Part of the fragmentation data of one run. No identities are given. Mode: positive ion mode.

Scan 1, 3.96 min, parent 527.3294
above 25% of base peak at m/z 133.092 / 89.064 / 177.120.
5-25% at m/z 102.072 / 144.083 / 124.086 / 221.147 / 181.057 / 525.294 / 525.330 / 155.105 / 134.094 / 211.147 / 524.214 / 233.093 / 305.150 / 149.065 / 527.333.

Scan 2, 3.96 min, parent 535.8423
above 25% of base peak at m/z 133.092 / 89.064 / 177.121 / 144.084 / 533.322.
5-25% at m/z 166.097 / 347.184 / 534.320 / 337.116 / 188.111 / 513.300 / 221.147 / 277.110 / 309.182 / 251.093 / 525.308 / 124.087 / 233.088.

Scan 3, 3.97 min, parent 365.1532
above 25% of base peak at m/z 365.156 / 363.227 / 363.197 / 349.215 / 215.032 / 105.038 / 347.196.
5-25% at m/z 285.078 / 317.103 / 277.107 / 299.091 / 183.110 / 303.170 / 149.068 / 163.037 / 307.164 / 161.102 / 251.136.

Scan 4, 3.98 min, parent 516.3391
above 25% of base peak at m/z 305.149 / 89.064 / 133.092 / 233.089.
5-25% at m/z 277.107 / 514.272 / 306.154 / 513.289 / 309.183 / 329.142 / 307.207 / 307.158 / 318.183 / 149.066 / 347.150 / 279.169 / 317.146 / 259.096.

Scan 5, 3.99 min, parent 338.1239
above 25% of base peak at m/z 336.202 / 275.068 / 338.124 / 105.040 / 135.087 / 95.090 / 215.031 / 151.118 / 137.105 / 277.108 / 99.049 / 149.104 / 137.067 / 336.265 / 133.106 / 323.244 / 123.051 / 147.086.

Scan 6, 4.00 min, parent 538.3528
above 25% of base peak at m/z 133.092 / 89.065 / 337.120 / 102.072 / 261.113 / 535.314 / 177.120 / 243.102.
5-25% at m/z 124.086 / 80.059 / 87.048 / 73.034 / 149.068 / 536.309 / 277.109 / 279.169 / 233.086 / 351.195.

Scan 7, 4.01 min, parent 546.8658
above 25% of base peak at m/z 337.120.
5-25% at m/z 338.122 / 133.092 / 233.089 / 89.064 / 177.120.
below 5% at m/z 545.306 / 80.059 / 335.198 / 144.083 / 102.074 / 234.089 / 221.148 / 243.101 / 337.176 / 124.085 / 87.048 / 339.121.

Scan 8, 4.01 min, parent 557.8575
above 25% of base peak at m/z 133.092 / 89.065 / 177.121 / 277.108 / 259.093 / 144.083 / 124.087.
5-25% at m/z 337.118 / 166.097 / 349.183 / 261.113 / 555.214 / 349.217 / 149.065 / 221.146 / 555.316 / 155.107 / 233.090.

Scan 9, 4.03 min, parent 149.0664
above 25% of base peak at m/z 105.040 / 95.054 / 77.043.
5-25% at m/z 149.066 / 106.044.
below 5% at m/z 91.058 / 103.061 / 131.056.

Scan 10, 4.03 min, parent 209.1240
above 25% of base peak at m/z 105.039 / 149.066.
5-25% at m/z 95.054 / 77.043.
below 5% at m/z 109.070 / 106.041 / 135.086 / 111.085 / 99.051 / 107.089 / 105.076 / 91.058 / 95.090 / 128.067 / 150.066 / 153.099 / 149.100 / 147.122.

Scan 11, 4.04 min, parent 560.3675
above 25% of base peak at m/z 133.092 / 337.118 / 89.065 / 177.120 / 249.156 / 102.073.
5-25% at m/z 349.180 / 338.122 / 124.087 / 73.034 / 351.196 / 87.049 / 335.161 / 349.217 / 233.086 / 80.057 / 149.066 / 335.193.

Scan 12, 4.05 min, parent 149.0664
above 25% of base peak at m/z 105.040 / 95.054.
5-25% at m/z 149.067 / 77.043 / 106.045.
below 5% at m/z 103.058 / 78.047 / 96.056 / 105.006 / 91.058 / 81.039.

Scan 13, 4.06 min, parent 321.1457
above 25% of base peak at m/z 321.145.
5-25% at m/z 151.128 / 306.219 / 319.167 / 305.184.
below 5% at m/z 123.049 / 249.158 / 131.090 / 95.054 / 105.038 / 137.068 / 149.067 / 197.020 / 247.095 / 149.104 / 105.075 / 215.030 / 157.108.

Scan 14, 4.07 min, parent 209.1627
above 25% of base peak at m/z 105.038 / 149.067.
5-25% at m/z 95.054 / 77.043.
below 5% at m/z 150.069 / 106.042 / 105.077 / 149.103 / 78.046 / 133.108 / 91.060 / 109.107 / 81.075.

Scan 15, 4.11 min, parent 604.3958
above 25% of base peak at m/z 133.092 / 89.065 / 177.121 / 102.072 / 337.119.
5-25% at m/z 124.087 / 155.108 / 365.150 / 146.099 / 80.060 / 291.172 / 73.033 / 323.195 / 293.184 / 163.086 / 289.156 / 199.133 / 409.073.

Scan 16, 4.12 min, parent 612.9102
above 25% of base peak at m/z 133.093 / 89.064 / 177.121 / 611.359.
5-25% at m/z 144.084 / 107.055 / 102.073 / 283.185 / 265.156 / 221.152 / 267.174 / 146.100 / 385.205 / 303.135 / 337.118 / 124.086 / 610.366 / 131.077.

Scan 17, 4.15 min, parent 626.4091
above 25% of base peak at m/z 623.063 / 624.063.
5-25% at m/z 133.093 / 151.046 / 89.064 / 541.033 / 177.120 / 623.388 / 399.220 / 301.109 / 102.073 / 623.347 / 124.086.
below 5% at m/z 415.189 / 337.119 / 405.213 / 149.067 / 559.044.

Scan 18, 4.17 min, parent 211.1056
above 25% of base peak at m/z 105.039 / 149.066.
5-25% at m/z 95.053 / 106.042 / 77.043.
below 5% at m/z 150.069 / 105.075 / 79.059 / 107.091 / 91.057 / 93.074 / 133.108 / 109.070 / 117.076 / 95.089 / 96.058 / 135.086 / 119.091.

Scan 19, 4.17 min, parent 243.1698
above 25% of base peak at m/z 133.107.
5-25% at m/z 139.118 / 107.090 / 105.074 / 131.091 / 163.120 / 123.122 / 135.123 / 93.074 / 173.139 / 119.089 / 95.054 / 91.059 / 95.088 / 121.106 / 191.152 / 109.070 / 145.106.

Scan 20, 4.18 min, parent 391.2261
above 25% of base peak at m/z 389.269 / 391.227.
5-25% at m/z 227.138 / 125.101 / 245.149.
below 5% at m/z 97.107 / 189.123 / 373.217 / 251.137 / 171.109 / 93.074 / 185.089 / 107.090 / 101.065 / 149.100 / 135.086 / 203.098 / 285.078.

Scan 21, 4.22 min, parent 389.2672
above 25% of base peak at m/z 389.267.
5-25% at m/z 217.091 / 235.102.
below 5% at m/z 189.115 / 387.246 / 227.139 / 155.113 / 105.037 / 245.151 / 247.094 / 125.100 / 265.106 / 109.107 / 127.117 / 191.111 / 107.089 / 135.087 / 185.086.

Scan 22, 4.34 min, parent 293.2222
above 25% of base peak at m/z 125.064 / 209.126 / 215.031 / 97.069 / 149.102 / 191.115 / 127.117 / 163.118 / 107.090.
5-25% at m/z 197.017 / 121.108 / 105.075 / 145.107 / 135.122 / 123.083 / 181.129 / 107.054 / 95.089.

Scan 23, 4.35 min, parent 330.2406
above 25% of base peak at m/z 149.065 / 209.125.
5-25% at m/z 105.038 / 125.064 / 191.114 / 127.117 / 150.070 / 163.117.
below 5% at m/z 181.128 / 277.189 / 95.088 / 210.130 / 295.205 / 121.106 / 155.112 / 173.103 / 121.070 / 93.074.

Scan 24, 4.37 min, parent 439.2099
above 25% of base peak at m/z 439.211 / 437.265 / 437.300.
5-25% at m/z 233.087 / 436.257 / 213.157 / 231.063 / 149.066 / 195.071 / 105.039 / 167.112 / 119.090 / 125.102 / 165.097 / 191.112 / 145.107 / 131.093 / 297.135.

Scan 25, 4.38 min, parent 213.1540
above 25% of base peak at m/z 105.038 / 149.066.
5-25% at m/z 95.054 / 106.042 / 77.044 / 150.069.
below 5% at m/z 213.156 / 151.067 / 189.050 / 107.089 / 109.068 / 193.140 / 135.124.

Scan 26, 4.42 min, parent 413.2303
above 25% of base peak at m/z 413.231 / 351.156 / 411.178.
5-25% at m/z 291.127 / 149.102 / 131.091 / 107.091 / 95.053 / 411.215 / 125.101 / 227.135 / 352.159 / 209.124 / 151.081 / 411.245 / 231.110 / 411.293 / 211.152.

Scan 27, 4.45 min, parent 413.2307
above 25% of base peak at m/z 413.230.
5-25% at m/z 296.109 / 215.031 / 411.215 / 105.037 / 411.176 / 149.103 / 351.156 / 125.101 / 123.085 / 131.091 / 149.066 / 127.115 / 291.127 / 107.089 / 167.110 / 235.091 / 121.105.

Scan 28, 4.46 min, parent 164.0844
above 25% of base peak at m/z 105.039 / 95.053.
5-25% at m/z 77.042 / 106.041.
below 5% at m/z 96.057 / 78.046 / 79.057.

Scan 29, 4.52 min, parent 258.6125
above 25% of base peak at m/z 105.037 / 215.030 / 197.019 / 163.082 / 179.008.
5-25% at m/z 160.996 / 106.041 / 216.033 / 95.053.
below 5% at m/z 233.041 / 211.035 / 198.023 / 164.086 / 229.047 / 151.034 / 133.022 / 77.042 / 193.025.

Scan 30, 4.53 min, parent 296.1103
above 25% of base peak at m/z 105.037 / 215.030 / 163.081 / 197.019.
5-25% at m/z 149.065 / 179.008 / 160.998 / 135.086 / 107.089 / 109.069 / 216.033 / 137.101 / 125.100 / 277.238 / 123.087 / 105.072 / 95.089 / 117.073.

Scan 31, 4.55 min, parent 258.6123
above 25% of base peak at m/z 105.038 / 215.030 / 197.019 / 163.081 / 179.008.
5-25% at m/z 160.997 / 106.041 / 216.034.
below 5% at m/z 164.085 / 95.053 / 198.022 / 229.046 / 211.036 / 233.041 / 151.033 / 133.022 / 77.041 / 191.066.

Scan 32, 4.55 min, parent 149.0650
above 25% of base peak at m/z 105.039 / 95.054.
5-25% at m/z 149.066 / 77.041 / 106.041.
below 5% at m/z 78.045.

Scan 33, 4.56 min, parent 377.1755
above 25% of base peak at m/z 258.111 / 215.030 / 105.038 / 313.107.
5-25% at m/z 197.019 / 295.096 / 179.008 / 209.077 / 191.066.
below 5% at m/z 160.997 / 259.113 / 216.033 / 163.081 / 314.110 / 255.064 / 249.110 / 106.040 / 233.040.

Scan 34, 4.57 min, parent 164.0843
above 25% of base peak at m/z 105.039 / 95.053.
5-25% at m/z 77.042 / 106.043.
below 5% at m/z 78.046 / 96.055.

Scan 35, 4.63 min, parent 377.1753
above 25% of base peak at m/z 258.110 / 215.030 / 295.095 / 197.019 / 313.106.
5-25% at m/z 105.037 / 179.008 / 197.090 / 206.095 / 209.076 / 145.075 / 191.066 / 277.085 / 160.996 / 296.100 / 216.033 / 255.063.
below 5% at m/z 259.114.

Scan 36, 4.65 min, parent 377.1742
above 25% of base peak at m/z 258.109 / 215.029 / 295.095 / 197.018 / 313.106 / 105.037 / 179.007 / 197.089.
5-25% at m/z 191.066 / 206.095 / 160.996 / 209.076 / 145.075 / 296.099 / 277.085 / 259.111 / 216.033 / 255.062.

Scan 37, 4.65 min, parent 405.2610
above 25% of base peak at m/z 125.100 / 245.146 / 217.150 / 189.118 / 97.105 / 227.135 / 171.107.
5-25% at m/z 107.089 / 387.253 / 153.096 / 143.112 / 83.088 / 369.237 / 246.150 / 135.085 / 126.103 / 215.031 / 190.121.

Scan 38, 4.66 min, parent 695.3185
above 25% of base peak at m/z 457.189 / 387.217.
5-25% at m/z 458.192 / 369.208 / 353.240 / 301.104 / 367.218.
below 5% at m/z 367.192 / 459.193 / 693.419 / 388.228 / 287.089 / 365.180 / 401.162 / 305.105 / 365.202 / 363.194 / 231.062.

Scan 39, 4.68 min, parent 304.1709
above 25% of base peak at m/z 215.029 / 287.125 / 197.018 / 269.116 / 105.037 / 247.091 / 179.007.
5-25% at m/z 231.098 / 209.075 / 216.032 / 271.130 / 191.067 / 160.994 / 229.079 / 207.059 / 165.132 / 189.049 / 213.087.

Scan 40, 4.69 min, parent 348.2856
above 25% of base peak at m/z 109.105 / 247.093 / 287.126 / 173.123 / 155.112 / 269.114 / 277.224 / 81.073 / 195.145 / 149.137 / 107.090 / 93.073 / 229.081 / 135.122 / 151.117 / 133.105 / 121.104.
5-25% at m/z 119.089.

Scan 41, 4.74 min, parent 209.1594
above 25% of base peak at m/z 105.037 / 149.064.
5-25% at m/z 95.052.
below 5% at m/z 106.041 / 105.074 / 77.041 / 150.066 / 107.086 / 123.084 / 121.068 / 135.121 / 93.075 / 189.048 / 95.088 / 131.091.

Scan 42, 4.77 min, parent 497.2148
above 25% of base peak at m/z 261.117 / 497.214 / 437.190.
5-25% at m/z 377.167 / 259.101 / 175.116 / 117.073 / 317.144 / 262.119 / 438.193 / 133.104 / 257.121 / 495.272.
below 5% at m/z 235.138 / 378.171 / 157.107 / 131.089 / 125.102.

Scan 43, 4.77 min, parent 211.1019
above 25% of base peak at m/z 105.036 / 149.063.
5-25% at m/z 193.081 / 95.052 / 106.041 / 169.080 / 77.041.
below 5% at m/z 150.066 / 95.088 / 119.090 / 115.056 / 167.063 / 93.071.

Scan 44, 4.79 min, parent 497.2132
above 25% of base peak at m/z 259.100 / 261.116 / 497.212 / 437.190.
5-25% at m/z 377.167 / 260.105 / 262.120 / 175.115 / 317.144 / 117.073 / 257.121 / 438.193.
below 5% at m/z 378.171 / 133.105 / 495.274 / 95.052 / 131.090 / 157.105.

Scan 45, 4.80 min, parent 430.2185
above 25% of base peak at m/z 245.145 / 227.133 / 149.063 / 235.138 / 189.117 / 125.099 / 175.116 / 171.106.
5-25% at m/z 97.104 / 107.089 / 397.229 / 415.244 / 150.068 / 133.104 / 105.036 / 153.095 / 135.085 / 228.138.

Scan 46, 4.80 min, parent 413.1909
above 25% of base peak at m/z 149.064 / 125.099 / 189.117 / 97.104 / 227.134 / 171.107.
5-25% at m/z 107.089 / 153.095 / 105.036 / 83.088 / 135.084 / 235.138 / 143.111 / 150.066 / 95.054 / 111.084 / 155.111 / 175.116.

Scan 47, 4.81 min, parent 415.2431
above 25% of base peak at m/z 125.099 / 97.104 / 189.116 / 227.133 / 171.105 / 415.243.
5-25% at m/z 149.063 / 83.088 / 107.088 / 153.094 / 135.084 / 126.102 / 261.116 / 98.107 / 117.073 / 105.037 / 175.114 / 397.236.

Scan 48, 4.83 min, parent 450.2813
above 25% of base peak at m/z 245.144 / 227.133 / 189.117 / 125.099.
5-25% at m/z 171.106 / 415.245 / 97.104 / 397.233 / 246.147 / 228.137 / 153.095 / 143.109 / 83.089 / 190.121 / 263.088 / 135.083 / 447.244.
below 5% at m/z 107.086.

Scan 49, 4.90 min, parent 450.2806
above 25% of base peak at m/z 227.133 / 245.144 / 189.116 / 125.099 / 415.243.
5-25% at m/z 171.105 / 97.104 / 397.230 / 228.137 / 416.247 / 246.147 / 190.121 / 135.084 / 153.094 / 447.247.
below 5% at m/z 398.233 / 83.088 / 126.102.

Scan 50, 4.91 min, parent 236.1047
above 25% of base peak at m/z 105.036.
5-25% at m/z 189.046 / 163.078 / 227.065 / 171.038 / 153.026 / 201.048 / 209.055 / 207.059 / 183.038 / 95.052 / 199.068 / 149.017.
below 5% at m/z 165.026 / 155.042 / 91.056 / 175.032 / 107.089.

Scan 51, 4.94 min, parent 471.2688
above 25% of base peak at m/z 261.116 / 233.083.
5-25% at m/z 262.120 / 125.098 / 469.256 / 227.130 / 469.303 / 468.239 / 263.087 / 145.105 / 234.089 / 175.113 / 123.082 / 133.103 / 149.101 / 468.276 / 105.036 / 135.121.

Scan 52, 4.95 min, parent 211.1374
above 25% of base peak at m/z 105.036 / 149.063.
5-25% at m/z 95.052 / 77.040 / 106.039.
below 5% at m/z 150.065 / 91.056 / 81.073 / 93.072 / 105.071 / 81.036 / 107.085 / 131.089 / 119.087.

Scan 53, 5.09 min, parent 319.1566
above 25% of base peak at m/z 319.156.
5-25% at m/z 197.118 / 149.063 / 105.037 / 150.066 / 215.026.
below 5% at m/z 125.097 / 121.101 / 179.003 / 185.074 / 274.223 / 141.095 / 261.103 / 149.100 / 109.065 / 151.072.

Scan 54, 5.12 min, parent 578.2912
above 25% of base peak at m/z 337.110 / 261.113 / 201.130 / 338.114.
5-25% at m/z 365.142 / 143.087 / 575.327 / 321.175 / 523.220 / 267.158 / 261.153 / 159.118 / 262.120 / 463.200 / 183.120 / 219.140 / 157.104 / 202.136.

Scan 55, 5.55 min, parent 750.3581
above 25% of base peak at m/z 695.292 / 253.159 / 313.181 / 635.270 / 195.118.
5-25% at m/z 575.247 / 373.201 / 211.148 / 254.164 / 515.228 / 433.225 / 409.162 / 169.102 / 314.185 / 95.049 / 271.168 / 493.244 / 374.204.

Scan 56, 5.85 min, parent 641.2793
above 25% of base peak at m/z 641.281 / 453.176 / 227.125 / 471.186 / 263.078.
5-25% at m/z 415.162 / 454.179 / 335.218 / 295.223 / 301.093 / 639.333 / 245.064 / 228.129 / 472.192 / 149.058 / 331.186 / 337.100 / 277.214.

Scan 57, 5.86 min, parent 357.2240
above 25% of base peak at m/z 121.027 / 179.069 / 163.074 / 105.032.
5-25% at m/z 247.083 / 122.031 / 95.083.
below 5% at m/z 180.073 / 107.048 / 135.114 / 172.133 / 109.098 / 151.108 / 135.078 / 355.280 / 125.096 / 83.085 / 154.121.

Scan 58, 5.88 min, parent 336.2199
above 25% of base peak at m/z 294.244 / 336.216 / 105.033 / 89.023 / 259.167 / 149.054 / 215.019 / 150.058 / 107.086 / 83.049 / 93.071 / 151.067 / 139.073 / 247.083 / 195.096 / 135.080 / 261.102 / 119.047.

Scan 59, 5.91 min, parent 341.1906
above 25% of base peak at m/z 105.032 / 163.074 / 341.191.
5-25% at m/z 95.084 / 164.079 / 109.100 / 285.128 / 95.048 / 133.099 / 121.099 / 153.088 / 106.035 / 259.167.
below 5% at m/z 97.099 / 107.084 / 151.110 / 91.054 / 173.132.

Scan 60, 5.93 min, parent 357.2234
above 25% of base peak at m/z 163.073 / 121.027 / 105.032 / 179.068.
5-25% at m/z 83.086 / 355.276 / 149.058 / 157.084 / 109.099 / 127.112 / 122.029 / 93.069 / 164.076 / 151.115 / 175.101 / 180.073 / 133.062 / 161.057.

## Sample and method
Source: Homo sapiens
Instrument: maXis
Preparation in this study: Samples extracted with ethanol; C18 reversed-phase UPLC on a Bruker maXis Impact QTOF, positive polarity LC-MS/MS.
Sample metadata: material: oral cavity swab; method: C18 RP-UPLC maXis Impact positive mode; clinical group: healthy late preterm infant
